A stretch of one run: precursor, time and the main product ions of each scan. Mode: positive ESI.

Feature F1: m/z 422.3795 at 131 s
strong (>30%): 422.3836 394.3532 377.3263 195.1240
medium (5-30%): 397.3565 397.2050 377.2669 332.2191 331.2096 314.2108

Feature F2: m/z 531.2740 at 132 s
strong (>30%): 531.2739 184.0735 119.0857
medium (5-30%): 524.3704 506.3602 411.1809 133.0645 124.9993
weak (<5%): 472.2977 397.2008

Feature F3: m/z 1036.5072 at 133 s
strong (>30%): 760.5737 589.3255
medium (5-30%): 1036.4988 553.2552 548.3015 547.3359 531.2736

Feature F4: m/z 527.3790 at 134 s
strong (>30%): 527.3790 511.1984 399.3063 184.0721
medium (5-30%): 511.3566 509.3721 455.1319 186.0778 185.0755
weak (<5%): 187.0803

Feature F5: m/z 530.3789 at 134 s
strong (>30%): 530.3777
medium (5-30%): 527.3815 511.3594 511.1975 471.3033 399.3087 341.3046 184.0737
weak (<5%): 347.3130 185.0772

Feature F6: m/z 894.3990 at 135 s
strong (>30%): 894.3984 716.5507 656.1685
medium (5-30%): 672.5222 638.1588 594.1694 503.3062
weak (<5%): 521.1382

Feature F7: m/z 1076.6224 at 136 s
strong (>30%): 1076.6160 894.3975 656.1685 546.3525
medium (5-30%): 716.5513 594.1680 521.1399 487.2773

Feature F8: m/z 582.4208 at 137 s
strong (>30%): 524.3721 184.0734
medium (5-30%): 582.4225 546.3537 487.2790 341.3068
weak (<5%): 506.3601

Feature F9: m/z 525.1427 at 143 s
strong (>30%): 507.3646 185.0766 184.0736
medium (5-30%): 506.3603 342.3089 125.0002 105.1112 104.1082

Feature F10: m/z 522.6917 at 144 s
strong (>30%): 184.0732
medium (5-30%): 520.6887 504.3472 125.0002 104.1083

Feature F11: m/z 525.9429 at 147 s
strong (>30%): 185.0766 184.0738
medium (5-30%): 508.3673 507.3645 186.0777 125.0000 105.1109 104.1081
weak (<5%): 86.0975

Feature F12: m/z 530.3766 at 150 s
strong (>30%): 530.3765 501.3744
medium (5-30%): 471.3029

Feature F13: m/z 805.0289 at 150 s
strong (>30%): 546.3505 487.2767
medium (5-30%): 805.0226 341.3036

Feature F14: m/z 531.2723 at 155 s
strong (>30%): 531.2734 457.3487 119.0862
medium (5-30%): 452.3960 435.3698 411.1747 397.2012 263.1279 239.1492 133.0649

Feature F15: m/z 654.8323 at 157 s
strong (>30%): 638.3086 637.3045 582.2471 581.2429
medium (5-30%): 526.1849 525.1815 393.0875 337.0248

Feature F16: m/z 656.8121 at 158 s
strong (>30%): 640.3154 639.3129 637.3057 583.2495
medium (5-30%): 638.3092 584.2521 582.2476 581.2439 526.1843 525.1811

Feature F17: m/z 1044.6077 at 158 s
strong (>30%): 654.3325 637.3061
medium (5-30%): 1044.6095 659.2856 639.3138 583.2491 581.2426 408.3686 391.3417 391.2848

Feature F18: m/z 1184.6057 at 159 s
strong (>30%): 1184.6002 531.2753
medium (5-30%): 637.3052 548.3011
weak (<5%): 654.3317 397.2014

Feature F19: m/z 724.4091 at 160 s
strong (>30%): 724.4096
medium (5-30%): 675.2590 88.1134
weak (<5%): 637.3057

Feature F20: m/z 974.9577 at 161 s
strong (>30%): 659.2864 637.3047
medium (5-30%): 974.9603 738.4213 660.2900 655.3340 654.3312 639.3110 638.3081 581.2415

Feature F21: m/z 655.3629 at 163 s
strong (>30%): 638.3073 582.2463
medium (5-30%): 581.2430 526.1842
weak (<5%): 637.3054

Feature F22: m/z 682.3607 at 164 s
strong (>30%): 682.3645
medium (5-30%): 659.2877 637.3061 581.2430
weak (<5%): 525.1793

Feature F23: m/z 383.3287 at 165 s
strong (>30%): 383.3294
medium (5-30%): 364.3427 347.3130 151.0959
weak (<5%): 366.2160 365.3222 364.3110 324.1904 157.1009 149.1340

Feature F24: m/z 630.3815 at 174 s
strong (>30%): 553.2551
medium (5-30%): 630.3796 531.2748

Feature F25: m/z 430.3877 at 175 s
strong (>30%): 379.2819
medium (5-30%): 430.3878 311.2932

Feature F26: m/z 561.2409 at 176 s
strong (>30%): 561.2365 501.2917
medium (5-30%): 538.3837 502.2974
weak (<5%): 558.5975 520.3655 501.1112 355.3192

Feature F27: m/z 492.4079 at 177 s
strong (>30%): 475.2967 466.3289 419.2341 363.1714 357.2990 102.1287
medium (5-30%): 374.3332 339.2821 307.1083 294.3161

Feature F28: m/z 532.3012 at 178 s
strong (>30%): 120.0895 119.0856
medium (5-30%): 412.1847 398.2054 397.1997 307.1165 264.1321 263.1277 134.0679 133.0650

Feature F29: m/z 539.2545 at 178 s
strong (>30%): 532.2774
medium (5-30%): 539.2557 521.3780 263.1252 185.0760 184.0725 159.0791
weak (<5%): 483.1958 412.1849

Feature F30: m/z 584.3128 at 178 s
strong (>30%): 539.3871 539.2540
medium (5-30%): 584.3118 532.2772 521.3873 483.1886 231.0778 184.0735 159.0795

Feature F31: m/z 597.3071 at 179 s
strong (>30%): 597.3110 584.3115 539.3879 539.2590
medium (5-30%): 584.3442 584.1969 532.2786 483.1907 159.0793 59.0634

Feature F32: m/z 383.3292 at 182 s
strong (>30%): 383.3303 279.0945
medium (5-30%): 341.2332 279.1558 237.0670 219.0577 195.0547 195.0203 149.0209
weak (<5%): 261.2266

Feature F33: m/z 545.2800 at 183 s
strong (>30%): 531.2714
medium (5-30%): 435.1672 413.2648 411.1816 397.1973 263.1267 235.1481 229.0019 133.0639 119.0850

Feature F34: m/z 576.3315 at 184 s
strong (>30%): 576.3312 553.2548 531.2714 119.0860
medium (5-30%): 569.2252 411.1788 397.1992 263.1278 133.0646
weak (<5%): 307.1178

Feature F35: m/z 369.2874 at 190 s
strong (>30%): 369.2881 345.3010 327.2899
medium (5-30%): 362.3253 351.3091 271.2664 253.2515

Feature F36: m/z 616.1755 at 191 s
strong (>30%): 616.1776 219.1740
medium (5-30%): 597.4007 574.3826 557.1629
weak (<5%): 580.3768 515.3122 203.1424

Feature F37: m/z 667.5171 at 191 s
strong (>30%): 667.5155 616.1763
medium (5-30%): 607.4982 597.4070 557.1628 341.2369
weak (<5%): 345.2324 327.2209

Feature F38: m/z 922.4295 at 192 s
strong (>30%): 922.4301 667.5167 656.1693
medium (5-30%): 638.1596 594.1684 443.2681 367.2811 345.2307 327.2202
weak (<5%): 607.4974

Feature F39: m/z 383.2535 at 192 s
strong (>30%): 383.2534 359.2474 341.2367
medium (5-30%): 367.2840 358.7592 323.2262 147.1148

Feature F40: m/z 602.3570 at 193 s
strong (>30%): 602.3560
medium (5-30%): 578.4146 546.3511 487.2776 184.0731
weak (<5%): 496.3361 413.2622 384.1916 219.1734 166.0224

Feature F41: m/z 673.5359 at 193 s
strong (>30%): 673.5331 602.3569 329.2426
medium (5-30%): 638.4247 631.5074 578.4198 546.3447 389.2589 367.2823

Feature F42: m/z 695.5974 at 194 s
strong (>30%): 673.5355 351.3078 329.2420
medium (5-30%): 695.5943 638.4211 602.3528 389.2604 367.2819 350.3036
weak (<5%): 631.5057

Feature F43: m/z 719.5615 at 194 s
strong (>30%): 719.5565 351.3084
medium (5-30%): 695.5958 673.5352 602.3585 413.2638 329.2443
weak (<5%): 695.3340 673.4299 184.0739

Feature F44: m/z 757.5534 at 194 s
strong (>30%): 719.5588 413.2648
medium (5-30%): 757.5521 695.6020 367.2817 351.3092 329.2440
weak (<5%): 719.5181 602.3555

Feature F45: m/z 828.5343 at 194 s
strong (>30%): 828.5361 719.5600 413.2652
medium (5-30%): 757.5510 184.0732
weak (<5%): 719.3456 602.3599 367.2832

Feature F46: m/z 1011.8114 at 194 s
strong (>30%): 1011.8023 828.5339 667.5140
medium (5-30%): 719.5506 413.2659 184.0733

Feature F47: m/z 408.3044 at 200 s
strong (>30%): 149.0232
medium (5-30%): 391.2842 279.1607 167.0339
weak (<5%): 250.1769

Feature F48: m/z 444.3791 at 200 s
strong (>30%): 391.2838 149.0234
medium (5-30%): 444.3800 279.1556 167.0323 59.0630

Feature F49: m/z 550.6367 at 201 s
strong (>30%): 478.3875
medium (5-30%): 533.4460 532.3781 478.3541 460.3680 444.3799 399.3200 399.2285 391.2821 184.0735

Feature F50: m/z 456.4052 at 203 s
strong (>30%): 456.4048 436.3431 391.2850 149.0230
medium (5-30%): 436.3109 279.1596 167.0324

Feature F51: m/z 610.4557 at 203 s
strong (>30%): 552.4025
medium (5-30%): 610.4518 565.2549 534.3881 456.4034 436.3429 391.2843 184.0727

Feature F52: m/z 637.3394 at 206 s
strong (>30%): 637.3392 600.3996 578.4185 541.3281
medium (5-30%): 600.4570 600.4389 581.2796 581.2488 353.1882
weak (<5%): 177.0900

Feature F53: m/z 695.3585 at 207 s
strong (>30%): 695.3599 682.3636
medium (5-30%): 637.3389 59.0629
weak (<5%): 659.2910 581.2766

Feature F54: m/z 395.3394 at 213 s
strong (>30%): 149.0229
medium (5-30%): 395.3424 391.2822 167.0320

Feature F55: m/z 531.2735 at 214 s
strong (>30%): 531.2744 119.0853
medium (5-30%): 492.4042 478.3874 436.3371 413.2653 397.1960 391.2842 363.1748 133.0639

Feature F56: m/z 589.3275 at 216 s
strong (>30%): 589.3264
medium (5-30%): 59.0621
weak (<5%): 572.4413 572.3873 531.2768 530.3273 527.2108 384.3394 314.2391 313.2400

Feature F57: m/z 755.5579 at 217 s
strong (>30%): 755.5585 498.2881 480.2768
medium (5-30%): 738.5339 462.2674 355.2622 337.2526 126.0221

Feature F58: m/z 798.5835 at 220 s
strong (>30%): 391.2834
medium (5-30%): 279.1578 167.0329 149.0229

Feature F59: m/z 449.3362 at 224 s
strong (>30%): 449.3357 436.3420 391.2843 149.0234 59.0625
medium (5-30%): 381.2961 279.1599 167.0323

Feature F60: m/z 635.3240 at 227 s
strong (>30%): 635.3239
medium (5-30%): 618.1797 579.2574 573.1865 523.2021 490.3922 467.1410 219.1728
weak (<5%): 490.3045 163.1106

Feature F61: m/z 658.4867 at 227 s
strong (>30%): 658.4873 177.0909
medium (5-30%): 635.3231 618.1838 617.1795
weak (<5%): 635.4457 635.1714 579.2682 523.1991 459.2600

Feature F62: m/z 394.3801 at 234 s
strong (>30%): 381.3793 381.3000 341.3558 59.0631
medium (5-30%): 394.3742 381.2328 282.1862 195.1220 151.0250 150.0248

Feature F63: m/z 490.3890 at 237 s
strong (>30%): 490.3890 100.1120
medium (5-30%): 455.3654 428.4612 391.2885 383.3421 371.2387 341.3508
weak (<5%): 428.2474 411.3849

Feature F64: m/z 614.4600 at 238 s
strong (>30%): 614.4621 177.0907
medium (5-30%): 555.1692 496.1496 490.3881
weak (<5%): 612.2103 490.2982 415.2589 415.2321 133.0654

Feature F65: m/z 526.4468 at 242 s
strong (>30%): 526.4471 484.3939 484.3420 439.3438 88.1127
medium (5-30%): 467.3191 456.3658 398.3411 343.3130 327.2068

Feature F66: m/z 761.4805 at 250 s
strong (>30%): 413.2655
medium (5-30%): 761.4851 219.1734 184.0721
weak (<5%): 301.1413

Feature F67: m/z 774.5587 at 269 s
strong (>30%): 774.5578 772.5466 756.5532
medium (5-30%): 184.0731
weak (<5%): 436.3442

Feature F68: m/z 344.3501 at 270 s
strong (>30%): 344.3495 338.3419
medium (5-30%): 327.0765 321.3137 303.3062

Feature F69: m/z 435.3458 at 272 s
strong (>30%): 435.3523 338.3431
medium (5-30%): 396.3925 396.2595 337.2392 323.2236 321.3202 303.3076 153.0539 125.0560

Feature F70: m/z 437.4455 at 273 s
strong (>30%): 394.2958 392.2884 391.2821 279.1612 149.0230
medium (5-30%): 435.4002 412.3078 395.3097 295.2126 100.1135

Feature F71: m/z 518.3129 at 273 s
strong (>30%): 518.3202 437.3426 437.3192 436.3429 436.3107 395.3014 394.2986 392.2847 391.2866 360.3227

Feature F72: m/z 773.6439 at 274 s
strong (>30%): 436.3105 413.2658
medium (5-30%): 773.6428 750.6000 394.3008 184.0734
weak (<5%): 344.3494

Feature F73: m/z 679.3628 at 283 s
strong (>30%): 679.3633 666.3669 621.3101
medium (5-30%): 565.2492 509.1843 59.0632
weak (<5%): 433.1564

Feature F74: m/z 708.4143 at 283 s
strong (>30%): 708.4139
medium (5-30%): 679.3621 88.1142
weak (<5%): 666.3660 621.3077

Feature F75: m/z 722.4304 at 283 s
strong (>30%): 722.4286 708.4127 621.3098
medium (5-30%): 720.4144 102.1293
weak (<5%): 720.2845 565.2441 509.1872

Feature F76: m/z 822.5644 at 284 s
strong (>30%): 822.5632 816.5719 184.0728
medium (5-30%): 804.5519 786.5974 722.4243 621.3068

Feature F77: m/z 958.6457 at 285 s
strong (>30%): 958.6450 621.3094
medium (5-30%): 840.5740 565.2484 509.1877
weak (<5%): 822.5654

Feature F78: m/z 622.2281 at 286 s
strong (>30%): 566.2527 510.1903 509.1862
medium (5-30%): 565.2488 454.1272 453.1235 336.1808 280.1185 279.1151 223.0522

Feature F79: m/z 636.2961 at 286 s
strong (>30%): 622.3135 510.1886
medium (5-30%): 566.2513 509.1871 454.1280 453.1233 280.1192 279.1139 224.0556 223.0519

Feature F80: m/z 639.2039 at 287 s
strong (>30%): 622.3121 566.2514 510.1891
medium (5-30%): 621.3109 565.2485 509.1863 454.1274 453.1236 336.1816 335.1781

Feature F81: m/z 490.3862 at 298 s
strong (>30%): 478.3896
medium (5-30%): 490.3891 478.4685 478.3378 436.3406 419.3269 391.2817 100.1114
weak (<5%): 401.2446 371.2431

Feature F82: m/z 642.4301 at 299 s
strong (>30%): 642.4370 625.4102 149.0232
medium (5-30%): 625.3232 505.3512 391.2820 385.3004 279.1596 167.0333 105.0714

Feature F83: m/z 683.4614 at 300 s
strong (>30%): 683.4642 625.4083
medium (5-30%): 643.2918 642.4368 641.1890 625.4468 625.3320 623.3199 567.2435 59.0629

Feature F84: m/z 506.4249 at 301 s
strong (>30%): 352.3564
medium (5-30%): 446.3780 446.3585 423.3445 423.3188 88.1127
weak (<5%): 391.3263 315.1632

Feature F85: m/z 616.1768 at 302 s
strong (>30%): 616.1770
medium (5-30%): 608.4672 557.1630 184.0727
weak (<5%): 591.4805 498.1504 353.2563

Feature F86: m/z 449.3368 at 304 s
strong (>30%): 445.3680 354.3729 59.0629
medium (5-30%): 427.3553 417.3737 383.3296 307.3003 289.2852 221.1118 139.0755

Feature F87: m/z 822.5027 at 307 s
strong (>30%): 822.5006 675.5417 184.0736
medium (5-30%): 616.1737

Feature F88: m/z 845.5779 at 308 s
strong (>30%): 845.5763 822.5013
medium (5-30%): 822.5577 675.5396 604.3315
weak (<5%): 184.0738

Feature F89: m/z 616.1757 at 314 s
strong (>30%): 616.1755
medium (5-30%): 599.5065 557.1630
weak (<5%): 498.1546 497.1317 313.2716

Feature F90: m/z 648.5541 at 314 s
strong (>30%): 616.1755
medium (5-30%): 557.1633 391.2825 373.2739 355.2638
weak (<5%): 599.4977 498.1524

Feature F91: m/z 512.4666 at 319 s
strong (>30%): 512.4676 383.3329
medium (5-30%): 133.0845
weak (<5%): 447.3564 447.2296 327.1974 262.2531 165.0938 149.0224 136.9095

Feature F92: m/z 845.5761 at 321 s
strong (>30%): 845.5778 824.5768
medium (5-30%): 824.5194 806.5683 219.1732 184.0720
weak (<5%): 776.5276 564.3421

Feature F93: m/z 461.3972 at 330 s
strong (>30%): 461.3989 447.3451 429.3724
medium (5-30%): 447.3110 177.0912 165.0887 149.0231
weak (<5%): 401.3742

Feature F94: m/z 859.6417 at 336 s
strong (>30%): 774.5635 413.2661
medium (5-30%): 625.5173 469.3606 469.3270 184.0735

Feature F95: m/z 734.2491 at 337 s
strong (>30%): 730.5368 184.0732
medium (5-30%): 616.1762

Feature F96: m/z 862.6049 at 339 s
strong (>30%): 826.5311 804.5513
medium (5-30%): 862.6027 808.5820 767.4600 643.4666 184.0728

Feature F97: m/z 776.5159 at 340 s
strong (>30%): 776.5197 752.5192
medium (5-30%): 717.4454 693.4468 593.4518 569.4542
weak (<5%): 547.4720

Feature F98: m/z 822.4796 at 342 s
strong (>30%): 822.4799
medium (5-30%): 715.5718 184.0718
weak (<5%): 819.8446 551.3268 496.3377 495.2656 439.2029 383.1343

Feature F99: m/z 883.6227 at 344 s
strong (>30%): 854.5667
medium (5-30%): 883.6277 184.0733

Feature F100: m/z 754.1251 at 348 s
strong (>30%): 717.5887 184.0728
medium (5-30%): 699.5795
weak (<5%): 703.5714

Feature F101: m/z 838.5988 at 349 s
strong (>30%): 830.5679 780.5535 184.0736
medium (5-30%): 838.6055

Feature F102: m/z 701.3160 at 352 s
strong (>30%): 627.5352
medium (5-30%): 341.3063 184.0740

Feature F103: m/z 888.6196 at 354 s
strong (>30%): 830.5695 628.5371 627.5341
medium (5-30%): 832.5744 341.3049 184.0724

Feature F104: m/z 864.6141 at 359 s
strong (>30%): 806.5677
medium (5-30%): 864.6195 184.0729

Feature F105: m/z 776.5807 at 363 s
strong (>30%): 776.5788
medium (5-30%): 744.5526 184.0732
weak (<5%): 635.5037 604.5349

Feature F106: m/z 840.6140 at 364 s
strong (>30%): 840.6123 782.5682
medium (5-30%): 776.5766 184.0727

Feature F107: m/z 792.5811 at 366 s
strong (>30%): 756.5514 733.4755 609.4835 603.5351
medium (5-30%): 778.5340 775.5542 734.5582 587.4998 370.3557 184.0737

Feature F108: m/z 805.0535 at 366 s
strong (>30%): 746.4786 745.4749 622.4879 621.4848 184.0733
medium (5-30%): 802.9846 792.5425 782.5685 599.5042 146.9819

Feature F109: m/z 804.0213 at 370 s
strong (>30%): 732.5498 184.0729
weak (<5%): 783.5780 782.5649

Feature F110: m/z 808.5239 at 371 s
strong (>30%): 185.0759 184.0730
medium (5-30%): 805.9865 186.0776
weak (<5%): 124.9996

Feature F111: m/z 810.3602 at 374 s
strong (>30%): 807.5706 184.0730
medium (5-30%): 185.0763
weak (<5%): 186.0777

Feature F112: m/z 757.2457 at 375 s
strong (>30%): 184.0727
medium (5-30%): 185.0762

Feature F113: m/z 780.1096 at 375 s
strong (>30%): 760.5753 759.5702 758.5676 184.0731
medium (5-30%): 757.5566 721.4794 597.4852 185.0760
weak (<5%): 761.5759

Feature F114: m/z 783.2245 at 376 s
strong (>30%): 184.0731
medium (5-30%): 781.0637 185.0756 184.9604 125.0001

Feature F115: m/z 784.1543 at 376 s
strong (>30%): 184.0730
medium (5-30%): 186.0776 185.0760

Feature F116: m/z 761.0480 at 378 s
strong (>30%): 184.0736
medium (5-30%): 186.0775 185.0763

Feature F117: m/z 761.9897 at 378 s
strong (>30%): 185.0758 184.0730
medium (5-30%): 186.0775

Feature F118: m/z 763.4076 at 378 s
strong (>30%): 761.5778
medium (5-30%): 760.5702 186.0769 185.0749 184.0728

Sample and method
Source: Mus musculus
Treatment: maternal control diet, no BPA
Material: plasma
Time: 10 months
Title: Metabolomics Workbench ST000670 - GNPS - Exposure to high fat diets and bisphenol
